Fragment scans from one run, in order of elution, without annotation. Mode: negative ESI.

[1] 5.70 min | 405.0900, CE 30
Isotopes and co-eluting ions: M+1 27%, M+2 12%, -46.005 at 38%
strong (>30%): 178.932 226.988 269.034
medium (5-30%): 98.115 153.908 271.036

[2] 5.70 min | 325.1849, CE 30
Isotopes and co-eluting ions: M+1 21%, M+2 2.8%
strong (>30%): 325.185
weak (<5%): 183.012

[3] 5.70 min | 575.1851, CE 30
strong (>30%): 274.881 388.969
medium (5-30%): 104.090 173.045 311.905 389.970 403.495 406.980 407.977

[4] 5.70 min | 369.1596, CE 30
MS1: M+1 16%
strong (>30%): 140.000 214.880 357.686

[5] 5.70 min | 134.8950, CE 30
strong (>30%): 134.895
medium (5-30%): 134.867
weak (<5%): 134.048 134.916 134.922 134.940 135.032

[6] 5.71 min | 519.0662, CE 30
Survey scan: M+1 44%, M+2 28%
strong (>30%): 281.756 347.013 348.014 349.012 394.934

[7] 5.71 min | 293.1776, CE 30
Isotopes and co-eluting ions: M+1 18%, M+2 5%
strong (>30%): 293.180
medium (5-30%): 96.960 221.155 236.106
weak (<5%): 54.903 87.961 138.030 220.149

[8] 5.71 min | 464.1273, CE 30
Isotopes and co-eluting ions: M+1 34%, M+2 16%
strong (>30%): 61.989
weak (<5%): 116.929 419.050

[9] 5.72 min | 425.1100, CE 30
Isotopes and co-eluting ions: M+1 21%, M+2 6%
strong (>30%): 361.150 425.112
medium (5-30%): 58.930 99.926 273.829 312.134 381.206

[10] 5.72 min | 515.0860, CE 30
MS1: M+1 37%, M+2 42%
strong (>30%): 347.012
medium (5-30%): 348.012 461.099
weak (<5%): 329.001 365.022 462.099 469.214

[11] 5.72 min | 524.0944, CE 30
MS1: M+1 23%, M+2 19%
strong (>30%): 61.989 391.236
medium (5-30%): 103.133 138.177 350.284 392.239 469.212

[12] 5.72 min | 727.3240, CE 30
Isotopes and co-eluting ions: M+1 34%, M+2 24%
strong (>30%): 325.185
medium (5-30%): 281.250 326.189
weak (<5%): 78.960 169.861 386.817 423.359

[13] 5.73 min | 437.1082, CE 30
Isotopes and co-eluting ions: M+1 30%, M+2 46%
strong (>30%): 269.034
medium (5-30%): 270.036 401.131
weak (<5%): 116.928 120.961 152.996 154.948 269.071 327.831

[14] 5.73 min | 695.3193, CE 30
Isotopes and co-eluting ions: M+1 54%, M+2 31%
strong (>30%): 293.180
weak (<5%): 74.890 96.961 164.829 258.142 279.235 293.138 294.185

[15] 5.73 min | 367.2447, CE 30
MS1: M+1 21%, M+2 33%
strong (>30%): 67.464 70.651 72.755 97.510

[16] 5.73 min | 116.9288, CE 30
strong (>30%): 116.929
weak (<5%): 73.030 99.926

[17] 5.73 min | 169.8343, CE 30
strong (>30%): 125.025 132.868 134.866 169.834
medium (5-30%): 68.081 79.093

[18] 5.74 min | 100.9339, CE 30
strong (>30%): 100.934
weak (<5%): 73.030

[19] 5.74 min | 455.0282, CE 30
strong (>30%): 391.235 409.244
medium (5-30%): 68.441 69.854 158.093

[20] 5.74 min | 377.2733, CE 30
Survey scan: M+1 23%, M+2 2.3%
strong (>30%): 241.219 293.180
medium (5-30%): 116.929 122.409 202.320

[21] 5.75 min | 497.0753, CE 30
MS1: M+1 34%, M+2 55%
strong (>30%): 180.891 461.099
medium (5-30%): 94.981 100.934 116.929 274.882 462.101
weak (<5%): 55.064 61.989 180.911 329.002 347.011 461.015 461.184

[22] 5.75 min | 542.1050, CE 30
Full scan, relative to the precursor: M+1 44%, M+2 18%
strong (>30%): 61.989
medium (5-30%): 61.282 221.234

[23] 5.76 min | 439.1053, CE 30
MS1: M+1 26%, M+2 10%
strong (>30%): 269.034 270.036 271.033
medium (5-30%): 52.059 100.934 116.929 120.961 122.956 272.035 397.213 414.263

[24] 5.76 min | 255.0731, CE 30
strong (>30%): 50.762 53.011

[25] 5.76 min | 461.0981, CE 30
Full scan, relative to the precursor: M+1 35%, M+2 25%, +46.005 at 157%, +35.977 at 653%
strong (>30%): 329.000 461.099
medium (5-30%): 347.013 443.088

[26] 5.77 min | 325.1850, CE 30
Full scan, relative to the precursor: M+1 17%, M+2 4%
strong (>30%): 325.185
weak (<5%): 325.084 325.105 325.265 325.281

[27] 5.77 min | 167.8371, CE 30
strong (>30%): 132.868
medium (5-30%): 75.556 78.333 167.837

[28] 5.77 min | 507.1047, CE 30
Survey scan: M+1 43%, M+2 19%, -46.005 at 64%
strong (>30%): 461.099
medium (5-30%): 122.071 158.086 269.221 329.001 462.102

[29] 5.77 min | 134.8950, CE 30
strong (>30%): 134.895
medium (5-30%): 134.867
weak (<5%): 134.048 134.916 134.922 134.940

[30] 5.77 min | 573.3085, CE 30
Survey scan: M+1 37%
strong (>30%): 82.892 149.222 155.703 171.995 268.935

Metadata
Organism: Staphylococcus xylosus
Mass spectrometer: Thermo Orbitrap Exploris 120
Preparation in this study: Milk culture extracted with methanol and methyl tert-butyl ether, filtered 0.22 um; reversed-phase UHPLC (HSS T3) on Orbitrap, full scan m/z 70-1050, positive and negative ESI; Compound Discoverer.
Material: sterilized milk culture
Treatment: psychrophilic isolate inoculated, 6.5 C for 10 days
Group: psychrophile
Strain: isolate E63
Method: negative ion mode
Project: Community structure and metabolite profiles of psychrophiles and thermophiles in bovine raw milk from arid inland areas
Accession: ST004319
